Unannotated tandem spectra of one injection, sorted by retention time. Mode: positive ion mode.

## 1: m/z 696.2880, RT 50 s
156.0284; 30
171.0797; 26
218.0711; 68
221.0663; 25
236.0697; 55
238.1220; 27
249.0790; 26
276.0767; 195
294.0822; 77
459.1640; 44
477.1742; 999
478.1765; 208
479.1014; 25
479.1880; 64
480.1834; 27
481.1930; 355
482.1948; 40
647.7536; 30

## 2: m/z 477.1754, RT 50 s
85.0279; 116
128.0021; 134
143.0727; 99
203.0914; 122
204.0914; 72
218.0679; 115
246.0648; 100
257.1902; 86
258.0692; 257
276.0761; 717
279.1437; 88
294.0869; 129
386.6748; 86
411.1451; 120
430.2028; 65
459.1563; 67
474.2228; 70
477.1767; 999

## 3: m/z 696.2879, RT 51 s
161.9883; 35
172.0217; 28
202.0023; 29
228.0572; 60
236.0812; 42
258.0634; 68
276.0774; 325
277.0757; 38
294.0815; 55
411.1392; 41
459.1596; 63
477.1775; 999
477.7226; 28
478.1387; 31
478.1781; 195
480.1696; 38
481.1877; 338
482.1944; 61

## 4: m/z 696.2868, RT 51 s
168.9688; 23
200.0571; 51
210.0430; 21
258.0642; 92
274.0361; 39
276.0747; 341
277.0774; 51
294.0865; 74
428.0756; 22
459.1665; 55
477.1762; 999
478.1792; 200
479.1903; 35
481.1881; 239
482.1910; 28
493.1407; 37
498.1750; 22
539.1666; 24

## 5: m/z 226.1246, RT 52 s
87.0390; 73
103.0375; 260
110.0723; 76
146.0583; 85
146.0956; 102
147.0688; 80
163.0969; 734
163.1237; 76
164.0982; 121
165.0621; 73
166.0644; 71
181.0963; 142
186.9570; 109
203.0800; 90
209.1012; 999
210.1057; 73
218.0247; 76
220.1214; 78

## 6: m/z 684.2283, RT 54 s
147.1164; 96
162.0226; 62
218.0666; 49
247.0476; 59
258.0639; 89
262.0931; 56
265.0592; 63
276.0736; 583
277.0829; 160
345.9796; 55
357.9633; 47
459.1724; 50
461.2043; 65
464.1840; 53
466.1581; 381
477.1757; 999
478.1774; 291
575.1528; 50

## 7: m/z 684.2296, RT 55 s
192.0139; 39
200.0604; 43
218.0734; 72
236.0799; 63
240.0697; 47
258.0705; 73
265.0618; 93
276.0757; 259
294.0869; 183
461.1874; 54
464.1985; 66
465.1465; 39
466.1620; 259
477.1749; 999
478.1791; 263
479.1813; 55
481.2007; 57
555.5461; 45

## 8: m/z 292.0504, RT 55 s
112.0804; 106
127.0547; 96
136.0622; 130
150.0281; 110
152.0626; 192
166.0772; 123
173.1209; 106
174.0743; 103
174.1117; 113
193.0947; 99
195.0637; 127
201.1268; 150
207.0542; 195
215.1322; 120
226.8893; 99
247.0352; 103
265.0609; 999
274.8391; 103

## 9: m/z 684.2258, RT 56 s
218.0678; 67
220.1150; 79
228.0562; 91
258.0665; 138
265.0669; 101
276.0733; 284
277.0790; 254
294.0888; 69
347.1157; 93
371.0431; 91
459.1715; 113
463.1848; 132
464.1952; 144
466.1545; 122
477.1765; 999
478.1842; 230
479.1823; 67
481.0930; 98

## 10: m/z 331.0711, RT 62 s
98.0556; 82
141.0199; 169
159.0347; 92
160.0354; 82
166.9906; 85
168.0575; 82
185.0121; 328
203.0202; 813
204.0254; 85
221.0309; 999
239.0395; 191
240.0668; 119
242.1524; 85
260.0859; 114
266.1183; 92
271.1013; 94
287.1701; 107
331.0689; 862

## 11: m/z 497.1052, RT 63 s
161.0014; 63
179.0084; 192
184.0640; 69
190.0487; 55
197.0200; 57
203.0241; 107
205.0090; 90
215.0325; 58
221.0314; 91
223.0020; 183
241.0121; 602
242.0161; 109
259.0211; 80
348.0450; 76
349.0398; 128
351.0502; 999
352.0542; 74
353.0537; 99

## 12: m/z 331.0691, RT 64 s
90.0526; 110
141.0214; 106
159.0333; 154
167.0021; 112
181.0753; 76
183.1513; 76
185.0125; 460
185.0836; 106
203.0230; 661
204.0226; 78
221.0328; 755
242.0752; 84
250.0882; 80
268.0784; 84
268.1702; 84
308.9717; 80
313.1878; 74
331.0680; 999

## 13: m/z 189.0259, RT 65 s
107.0865; 54
121.9618; 67
132.0993; 172
132.1331; 86
139.9794; 75
143.1192; 48
144.0816; 54
145.0313; 105
165.1151; 75
185.1325; 67
189.0270; 999

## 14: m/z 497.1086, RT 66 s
140.0744; 55
161.0038; 166
179.0106; 135
181.0148; 49
197.0216; 65
204.9911; 68
223.0044; 210
224.0034; 68
241.0137; 337
261.0156; 51
278.0310; 46
348.0486; 120
349.0378; 53
351.0509; 999
352.0459; 204
353.0715; 97
369.0089; 51
369.0600; 73

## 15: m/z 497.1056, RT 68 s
159.0352; 60
161.0063; 66
189.0337; 70
191.0332; 72
199.0434; 66
204.9932; 108
212.0873; 62
223.0030; 216
237.1258; 86
241.0099; 356
330.1119; 60
349.0368; 62
351.0027; 60
351.0534; 999
352.0484; 282
353.0388; 60
369.0585; 64
389.1199; 66

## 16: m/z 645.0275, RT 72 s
191.0033; 175
199.0901; 216
243.0859; 155
302.0990; 202
359.2443; 202
361.0378; 155
426.9929; 155
431.1627; 175
475.9371; 155
495.1087; 155
505.0527; 216
520.6185; 196
523.4972; 162
541.9472; 202
583.1301; 202
606.0699; 209
607.0665; 155
643.2397; 999

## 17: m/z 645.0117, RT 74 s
81.0313; 110
239.0488; 146
243.0862; 125
255.0196; 120
331.1029; 267
378.9362; 173
394.9680; 152
409.0159; 173
428.0602; 152
438.3118; 131
459.5285; 157
482.5639; 152
516.0731; 141
530.0028; 173
602.0208; 309
642.3531; 146
643.2447; 999
643.3031; 110

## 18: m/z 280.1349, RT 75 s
114.0572; 90
116.0714; 371
117.0712; 85
122.0624; 58
125.1311; 54
136.0751; 999
137.0788; 104
138.0822; 54
139.1081; 54
151.0595; 75
160.0464; 69
166.9704; 58
203.0687; 63
235.1376; 100
259.1154; 69
262.1103; 104
264.1214; 117
280.1373; 106

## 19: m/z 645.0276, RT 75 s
239.0395; 125
254.1456; 158
271.0471; 130
362.8933; 125
377.3345; 158
405.9913; 201
423.1425; 152
425.0663; 125
434.9783; 130
444.0113; 130
480.0551; 163
515.0426; 130
622.0233; 310
638.9987; 136
641.0187; 147
641.5124; 152
643.2418; 999
645.0242; 798

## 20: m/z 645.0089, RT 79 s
247.0511; 177
257.0583; 155
273.0018; 149
313.0264; 144
385.9628; 155
399.0553; 166
458.9916; 138
463.1870; 177
467.0909; 138
483.0427; 204
493.9332; 144
533.1413; 210
558.0101; 149
562.5084; 149
641.4952; 298
643.1465; 144
643.2429; 999
645.0098; 685

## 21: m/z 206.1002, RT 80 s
84.9580; 38
94.9834; 63
116.9944; 49
118.0659; 83
118.9411; 58
132.0831; 85
144.0807; 148
145.0809; 92
146.0602; 379
159.0921; 50
160.0675; 50
170.0582; 124
176.9890; 40
181.9502; 45
188.0702; 999
189.0362; 34
189.0739; 79
194.9957; 43

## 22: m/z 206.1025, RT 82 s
115.0562; 25
118.0642; 171
119.0636; 33
130.0654; 73
132.0813; 148
142.0526; 25
143.0735; 36
144.0796; 135
146.0605; 527
155.0589; 56
159.0922; 91
163.1473; 24
170.0624; 28
170.9726; 33
173.0295; 32
188.0714; 999
189.0738; 149
206.1006; 65

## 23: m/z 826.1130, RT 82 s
143.0675; 117
159.0923; 100
188.0685; 268
205.0916; 146
221.1042; 90
239.0307; 73
309.9936; 80
356.9726; 78
400.9898; 90
467.8607; 85
502.9163; 88
530.5648; 90
534.4449; 117
540.0067; 93
622.0279; 999
623.0297; 266
666.0376; 102
714.1673; 76

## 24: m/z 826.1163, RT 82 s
188.0716; 222
198.8604; 42
205.0970; 460
213.0218; 42
219.0753; 47
248.0267; 39
411.9775; 43
455.9818; 54
475.9776; 45
476.0014; 59
521.1799; 46
540.0052; 64
541.0219; 57
592.0750; 45
622.0278; 999
623.0380; 116
628.1445; 42
644.0211; 50

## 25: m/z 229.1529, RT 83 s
86.0949; 478
104.9499; 92
110.0702; 97
116.0713; 198
119.0925; 59
156.0983; 78
165.0084; 90
168.1409; 75
173.9891; 75
182.0974; 118
184.0973; 288
185.1579; 61
186.9558; 125
189.0469; 64
204.9594; 85
206.1128; 78
212.0399; 75
229.1545; 999

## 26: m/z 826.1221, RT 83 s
118.0643; 25
146.0574; 34
159.0910; 26
188.0682; 136
205.0945; 274
206.0973; 44
245.9351; 39
371.9650; 24
476.0004; 31
477.9875; 50
511.5581; 25
523.0276; 32
540.0082; 92
558.0231; 31
603.2503; 24
622.0297; 999
623.0361; 122
624.0341; 51

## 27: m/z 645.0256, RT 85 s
219.0565; 231
223.0678; 317
223.1187; 414
230.1590; 256
259.9698; 426
326.0284; 268
328.9674; 231
357.1073; 280
360.7669; 280
405.9519; 426
463.1909; 548
464.1914; 353
473.0621; 292
553.2322; 268
557.0870; 305
562.0106; 268
596.3056; 463
643.2374; 999

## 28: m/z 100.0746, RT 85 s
85.3886; 101
90.5234; 78
100.0755; 999

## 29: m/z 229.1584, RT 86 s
86.0949; 999
97.9915; 151
113.0606; 146
116.0705; 870
130.0273; 119
135.0413; 135
142.0840; 146
159.0108; 146
159.9731; 292
169.9724; 151
182.0891; 211
184.0974; 292
204.9640; 151
210.1187; 151
211.0902; 167
211.1102; 249
212.0903; 124
226.1167; 124

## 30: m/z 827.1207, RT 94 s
146.0602; 23
188.0704; 222
189.0734; 38
205.0979; 228
247.9331; 20
331.9376; 25
334.9370; 23
393.9705; 21
455.9902; 34
477.9821; 52
540.0033; 76
622.0280; 999
623.0313; 86

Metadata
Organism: Homo sapiens
MS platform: maXis impact HD
Extract: 90% ethanol-water
Material: stool (fecal swab)
Method: reverse-phase C18 LC-MS, maXis Impact HD qTOF
Project: American Gut Phase 1 - Metabolomics
